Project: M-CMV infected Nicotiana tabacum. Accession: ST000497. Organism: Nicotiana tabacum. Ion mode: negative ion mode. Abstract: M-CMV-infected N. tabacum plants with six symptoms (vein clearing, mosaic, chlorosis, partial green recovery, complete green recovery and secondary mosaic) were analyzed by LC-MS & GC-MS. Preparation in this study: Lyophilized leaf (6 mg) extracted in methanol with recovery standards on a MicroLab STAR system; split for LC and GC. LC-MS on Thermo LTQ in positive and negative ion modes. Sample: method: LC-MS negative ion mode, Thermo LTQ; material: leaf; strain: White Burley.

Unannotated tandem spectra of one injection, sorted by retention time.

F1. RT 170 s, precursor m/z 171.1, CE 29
• 73.6 / 18
• 124.9 / 43
• 127.0 / 95
• 127.9 / 8
• 152.1 / 17
• 153.0 / 156
• 154.0 / 102
• 156.9 / 7
• 170.9 / 999

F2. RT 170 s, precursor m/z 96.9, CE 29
• 52.7 / 32
• 96.8 / 999

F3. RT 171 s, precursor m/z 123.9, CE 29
• 59.8 / 37
• 61.8 / 999
• 78.3 / 44
• 79.6 / 670
• 91.9 / 22
• 103.8 / 29
• 104.8 / 124
• 123.8 / 388

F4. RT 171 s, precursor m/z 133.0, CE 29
• 88.8 / 12
• 100.9 / 7
• 114.8 / 49
• 132.8 / 999

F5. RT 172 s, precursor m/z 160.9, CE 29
• 58.7 / 81
• 72.9 / 49
• 82.6 / 46
• 84.8 / 39
• 86.8 / 43
• 88.1 / 45
• 88.9 / 99
• 96.7 / 124
• 100.8 / 127
• 112.9 / 146
• 114.9 / 76
• 116.7 / 999
• 128.9 / 42
• 130.0 / 65
• 131.0 / 333
• 132.8 / 183
• 142.9 / 159
• 160.8 / 260

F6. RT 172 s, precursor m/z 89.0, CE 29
• 87.9 / 88
• 88.8 / 999

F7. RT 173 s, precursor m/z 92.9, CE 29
• 60.9 / 6
• 62.0 / 2
• 90.0 / 3
• 92.8 / 999

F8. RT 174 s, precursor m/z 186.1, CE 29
• 90.7 / 127
• 91.8 / 214
• 92.8 / 164
• 117.0 / 112
• 121.8 / 136
• 123.0 / 115
• 123.9 / 490
• 124.9 / 749
• 140.9 / 433
• 141.9 / 105
• 146.9 / 394
• 147.9 / 338
• 148.9 / 85
• 155.0 / 162
• 165.9 / 299
• 166.9 / 999
• 167.8 / 556
• 186.1 / 124

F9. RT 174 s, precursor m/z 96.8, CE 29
• 52.6 / 32
• 96.8 / 999

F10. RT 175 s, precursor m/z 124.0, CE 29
• 61.2 / 71
• 61.8 / 999
• 78.0 / 24
• 79.6 / 817
• 91.7 / 40
• 92.7 / 33
• 103.8 / 29
• 104.8 / 188
• 105.9 / 27
• 123.8 / 487

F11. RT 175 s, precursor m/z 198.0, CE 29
• 180.9 / 999
• 198.0 / 22

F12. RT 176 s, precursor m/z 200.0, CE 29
• 181.9 / 241
• 182.9 / 999
